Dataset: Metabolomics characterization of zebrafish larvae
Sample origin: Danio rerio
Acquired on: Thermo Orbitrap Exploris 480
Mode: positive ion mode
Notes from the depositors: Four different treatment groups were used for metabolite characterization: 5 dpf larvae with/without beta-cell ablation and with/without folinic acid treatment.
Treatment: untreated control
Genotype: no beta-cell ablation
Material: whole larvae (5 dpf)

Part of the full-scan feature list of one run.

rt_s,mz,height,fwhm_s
435,628.137,7.2e5,4
435,214.163,7.1e5,5
435,551.245,4.3e5,3
435,383.122,3.4e5,5
435,190.107,3.0e5,4
435,393.137,2.8e5,4
435,362.193,2.8e5,4
435,723.152,2.6e5,3
435,394.141,2.3e5,4
435,398.142,2.1e5,4
435,75.076,2.1e5,5
435,195.100,2.0e5,5
435,361.082,2.0e5,3
435,187.108,2.0e5,4
435,630.071,1.9e5,3
435,725.168,1.5e5,3
435,213.160,1.4e5,7
435,731.182,9.7e4,3
435,590.268,9.5e4,3
435,146.075,8.7e4,4
435,151.083,8.6e4,3
435,215.103,8.5e4,3
435,646.044,8.5e4,3
436,625.116,4.4e5,4
436,213.111,2.6e5,7
436,627.135,2.6e5,3
436,336.135,2.4e5,5
436,414.126,2.2e5,5
436,184.027,2.2e5,3
436,134.118,1.8e5,6
436,343.198,1.6e5,5
436,245.113,1.5e5,7
436,645.163,1.1e5,3
436,302.171,9.6e4,5
436,297.032,9.0e4,3
436,144.066,8.7e4,5
436,346.111,8.4e4,4
436,173.021,6.3e5,5
436,276.144,5.2e5,5
436,174.015,3.7e5,4
436,98.984,3.7e5,4
436,265.085,3.0e5,3
436,176.031,3.0e5,5
436,453.235,2.9e5,4
436,432.084,1.7e5,5
436,116.063,1.7e5,3
436,174.149,1.5e5,7
436,415.058,1.4e5,5
436,191.042,1.3e5,3
436,568.138,1.1e5,3
436,532.261,1.0e5,3
436,168.065,9.6e4,4
436,191.103,8.6e4,3
436,187.126,8.3e4,12
437,615.155,6.2e5,4
437,324.059,5.9e5,4
437,379.181,5.2e5,5
437,227.167,5.0e5,5
437,375.188,3.0e5,5
437,335.064,2.6e5,3
437,227.103,2.3e5,5
437,176.113,2.1e5,3
437,204.098,1.9e5,4
437,297.108,1.7e5,3
437,378.178,1.6e5,5
437,260.087,1.4e5,3
437,284.080,1.3e5,4
437,272.160,1.2e5,6
437,213.054,1.1e5,3
437,452.231,8.3e4,3
438,343.098,5.9e5,3
438,299.100,4.6e5,4
438,327.106,3.5e5,4
438,176.092,3.3e5,5
438,349.055,2.8e5,4
438,130.086,2.2e5,7
438,248.113,2.2e5,4
438,359.072,2.1e5,3
438,262.086,1.8e5,5
438,427.061,1.7e5,4
438,414.235,1.6e5,5
438,325.043,1.3e5,4
438,819.126,1.2e5,3
438,203.086,1.1e5,41
438,246.145,5.0e5,5
438,363.076,4.7e5,5
438,212.114,4.2e5,5
438,243.080,3.8e5,4
438,318.105,3.7e5,4
438,143.081,3.4e5,5
438,174.124,3.1e5,4
438,641.225,2.8e5,3
438,268.104,2.5e5,4
438,168.036,1.9e5,3
438,432.209,1.8e5,4
438,79.024,1.5e5,5
438,146.051,1.5e5,3
438,326.108,1.3e5,4
438,217.118,1.2e5,17
438,342.094,1.1e5,3
438,483.121,1.0e5,3
438,398.204,9.8e4,3
438,146.027,9.3e4,5
439,743.188,7.4e5,4
439,186.059,7.0e5,4
439,154.066,6.5e5,7
439,216.014,6.0e5,7
439,326.207,4.6e5,7
439,322.108,4.1e5,3
439,675.284,4.0e5,5
439,547.103,2.7e5,3
439,303.092,2.5e5,3
439,269.161,2.1e5,7
439,530.146,1.7e5,4
439,80.280,1.6e5,3
439,269.117,1.5e5,3
439,177.087,1.4e5,5
439,689.300,1.3e5,5
439,179.049,1.3e5,4
439,90.091,1.2e5,24
439,151.064,1.1e5,5
439,406.013,1.1e5,5
439,80.278,9.8e4,3
440,519.127,7.1e5,4
440,249.999,4.2e5,8
440,90.055,1.8e5,5
440,122.995,1.2e5,5
440,85.028,1.1e5,4
440,258.153,9.2e4,4
440,272.124,8.9e4,5
440,135.060,6.2e5,5
440,576.146,2.1e5,3
440,570.132,2.0e5,5
440,364.107,1.7e5,4
440,131.034,9.7e4,7
441,195.017,7.2e5,7
441,194.033,7.0e5,5
441,234.025,7.0e5,7
441,149.058,6.2e5,5
441,469.130,5.8e5,4
441,445.061,5.8e5,5
441,845.150,4.9e5,4
441,194.118,4.8e5,6
441,175.071,4.7e5,6
441,245.161,3.6e5,5
441,162.112,2.4e5,5
441,601.133,2.3e5,7
441,122.996,2.2e5,4
441,405.068,2.1e5,5
441,106.062,1.7e5,5
441,123.980,1.7e5,5
441,231.988,1.6e5,6
441,230.096,1.4e5,3
441,135.066,1.4e5,4
441,344.059,1.3e5,7
441,290.021,1.0e5,6
441,332.002,8.4e4,3
442,304.067,5.5e5,6
442,475.144,4.2e5,5
442,584.089,4.0e5,7
442,533.113,4.0e5,5
442,846.642,3.9e5,5
442,262.129,2.3e5,6
442,88.052,2.1e5,7
442,258.061,1.7e5,4
442,198.097,1.2e5,7
442,247.166,9.4e4,8
442,725.219,4.6e5,4
443,513.179,8.1e5,4
443,818.328,4.3e5,3
443,175.090,2.0e5,15
443,276.071,2.0e5,5
443,179.064,1.7e5,10
443,512.176,1.6e5,5
443,616.045,1.0e5,7
444,76.038,7.7e5,4
444,135.089,6.8e5,4
444,182.109,6.8e5,4
444,731.179,5.5e5,4
444,705.260,5.4e5,4
444,605.286,4.9e5,4
444,105.035,4.9e5,4
444,846.499,4.4e5,3
444,300.136,4.4e5,3
444,105.037,3.6e5,4
444,406.160,3.1e5,6
444,135.085,2.9e5,4
444,285.136,2.8e5,3
444,76.037,2.6e5,5
444,325.129,2.4e5,4
444,238.038,2.2e5,4
444,324.082,2.2e5,5
444,442.053,2.1e5,7
444,194.045,1.7e5,7
444,75.787,1.6e5,3
444,246.054,1.6e5,5
444,373.171,1.3e5,4
444,341.103,1.1e5,4
444,204.118,1.1e5,10
444,252.109,9.6e4,8
